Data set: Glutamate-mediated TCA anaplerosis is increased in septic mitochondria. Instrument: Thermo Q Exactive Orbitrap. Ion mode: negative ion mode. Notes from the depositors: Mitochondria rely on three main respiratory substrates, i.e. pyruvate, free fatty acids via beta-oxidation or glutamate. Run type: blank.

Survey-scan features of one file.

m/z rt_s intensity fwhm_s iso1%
159.103 1090 3.2e8 7 0
160.106 1090 2.8e7 12 -
87.045 1093 2.5e7 13 -
159.103 1095 3.0e8 4 -
87.045 1096 2.1e7 3 -
139.077 1097 1.6e7 6 -
87.045 1098 2.6e7 11 -
139.077 1100 1.7e7 5 -
87.045 1107 1.9e7 5 -
139.077 1110 1.6e7 3 -
159.103 1111 2.4e8 6 -
87.045 1111 2.1e7 3 -
87.045 1114 2.1e7 6 -
160.106 1115 2.2e7 3 -
159.103 1117 2.4e8 6 -
87.045 1117 1.9e7 2 -
159.103 1121 2.3e8 6 -
139.077 1121 2.2e7 5 -
87.045 1121 1.9e7 6 -
139.077 1127 2.6e7 6 -
139.077 1129 3.0e7 5 -
139.077 1132 2.8e7 3 -
159.103 1139 1.7e8 9 -
139.077 1142 2.7e7 6 -
159.103 1144 1.9e8 6 -
87.045 1144 1.8e7 4 -
139.077 1145 2.6e7 3 -
139.077 1152 4.1e7 11 0
211.135 1152 3.2e7 53 -
159.103 1154 2.2e8 5 9
139.077 1157 2.3e7 3 -
159.103 1158 2.1e8 5 -
357.313 1158 2.1e7 10 23
160.106 1161 2.1e7 6 -
87.045 1162 2.0e7 6 -
139.077 1162 2.2e7 3 -
159.103 1166 2.5e8 3 9
87.045 1166 2.0e7 8 -
159.103 1170 2.2e8 2 -
87.045 1172 1.9e7 2 -
